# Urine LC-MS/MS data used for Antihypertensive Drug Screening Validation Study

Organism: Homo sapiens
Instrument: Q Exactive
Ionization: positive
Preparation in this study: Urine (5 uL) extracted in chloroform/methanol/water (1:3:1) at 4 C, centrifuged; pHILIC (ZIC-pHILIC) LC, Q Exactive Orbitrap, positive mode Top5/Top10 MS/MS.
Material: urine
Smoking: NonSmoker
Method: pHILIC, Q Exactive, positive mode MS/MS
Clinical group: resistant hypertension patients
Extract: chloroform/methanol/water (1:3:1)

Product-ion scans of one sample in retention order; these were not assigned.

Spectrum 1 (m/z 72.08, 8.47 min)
50.619 (1), 52.995 (1), 55.055 (25), 56.050 (2), 57.058 (16), 57.945 (1), 72.081 (100)

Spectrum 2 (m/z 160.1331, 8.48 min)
58.065 (26), 59.049 (9), 59.073 (11), 60.081 (33), 72.080 (12), 86.060 (3), 100.076 (32), 101.060 (2), 142.087 (7), 160.133 (100)

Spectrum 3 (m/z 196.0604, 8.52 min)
65.039 (28), 98.984 (8), 100.075 (24), 111.044 (8), 121.028 (100), 169.133 (20)

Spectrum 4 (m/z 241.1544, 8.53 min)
58.065 (34), 70.065 (7), 84.081 (13), 98.096 (2), 128.108 (3), 196.096 (6), 241.153 (100)

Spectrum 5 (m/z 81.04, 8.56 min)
53.998 (25), 54.034 (100)

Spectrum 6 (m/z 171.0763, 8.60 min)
68.050 (5), 95.060 (35), 96.068 (78), 97.076 (13), 125.071 (48), 171.077 (100)

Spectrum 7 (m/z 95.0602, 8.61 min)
53.998 (88), 54.034 (61), 68.050 (18), 95.060 (100)

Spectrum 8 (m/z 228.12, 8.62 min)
86.071 (5), 114.066 (100), 115.062 (16), 115.069 (80)

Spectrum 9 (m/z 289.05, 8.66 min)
62.929 (39), 112.051 (8), 114.067 (6), 122.962 (17), 123.982 (6), 193.998 (100), 217.014 (12), 289.047 (58)

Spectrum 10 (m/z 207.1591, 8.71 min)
55.054 (15), 57.070 (28), 83.086 (6), 89.060 (100), 101.096 (15), 124.087 (19), 133.086 (22), 145.122 (5), 151.096 (8), 165.113 (15)

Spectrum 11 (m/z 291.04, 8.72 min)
64.927 (45), 124.959 (17), 125.980 (8), 195.997 (100), 219.014 (11), 291.043 (67)

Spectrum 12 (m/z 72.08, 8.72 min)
51.575 (1), 51.771 (1), 55.055 (22), 56.050 (2), 57.057 (11), 61.888 (1), 72.081 (100)

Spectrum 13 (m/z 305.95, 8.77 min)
62.929 (59), 112.120 (5), 114.067 (5), 122.962 (15), 123.982 (11), 187.883 (43), 193.998 (87), 217.014 (13), 282.933 (100), 305.947 (19)

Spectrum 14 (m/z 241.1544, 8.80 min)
58.065 (31), 70.065 (7), 84.081 (14), 98.096 (2), 128.107 (3), 196.097 (5), 241.153 (100)

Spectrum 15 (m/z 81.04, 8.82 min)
53.998 (38), 54.034 (100)

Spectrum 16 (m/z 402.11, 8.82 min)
62.929 (30), 122.961 (16), 123.982 (9), 193.998 (88), 217.013 (12), 289.047 (100)

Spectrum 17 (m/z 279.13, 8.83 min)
114.066 (11), 124.050 (11), 142.061 (5), 149.023 (12), 166.073 (100), 167.055 (22)

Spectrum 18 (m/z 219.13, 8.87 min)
64.928 (49), 85.028 (11), 86.032 (5), 124.959 (14), 125.980 (6), 195.997 (100)

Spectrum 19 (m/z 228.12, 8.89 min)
114.066 (100), 115.062 (16), 115.069 (78)

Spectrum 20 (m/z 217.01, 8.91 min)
62.929 (44), 122.961 (16), 123.982 (7), 193.998 (100), 217.013 (17)

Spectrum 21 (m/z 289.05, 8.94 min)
62.929 (43), 112.051 (5), 114.066 (5), 122.962 (18), 123.982 (11), 175.987 (4), 193.998 (100), 217.013 (9), 289.048 (55)

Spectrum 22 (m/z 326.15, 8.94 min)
124.051 (20), 167.056 (13), 194.103 (100), 212.096 (5), 213.098 (9)

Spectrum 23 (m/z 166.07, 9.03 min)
91.054 (4), 93.070 (5), 103.055 (35), 120.080 (100), 166.073 (19)

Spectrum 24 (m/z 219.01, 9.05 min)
64.927 (50), 112.051 (4), 124.959 (13), 125.980 (7), 195.997 (100), 219.013 (16)

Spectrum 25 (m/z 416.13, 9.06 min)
114.066 (100), 127.038 (17)

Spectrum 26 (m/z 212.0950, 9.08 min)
53.002 (2), 58.065 (17), 59.049 (3), 72.081 (11), 88.076 (4), 90.092 (9), 123.011 (12), 166.097 (1), 168.068 (5), 212.096 (100)

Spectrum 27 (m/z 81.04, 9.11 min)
53.998 (37), 54.034 (100)

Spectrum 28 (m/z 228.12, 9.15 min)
86.071 (4), 110.072 (5), 114.066 (100), 115.062 (14), 115.069 (77)

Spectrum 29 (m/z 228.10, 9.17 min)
110.072 (4), 114.066 (100), 115.062 (14), 115.069 (78)

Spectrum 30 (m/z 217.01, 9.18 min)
62.929 (48), 109.076 (5), 112.050 (5), 122.961 (16), 123.981 (7), 151.977 (4), 193.998 (100), 217.013 (18)
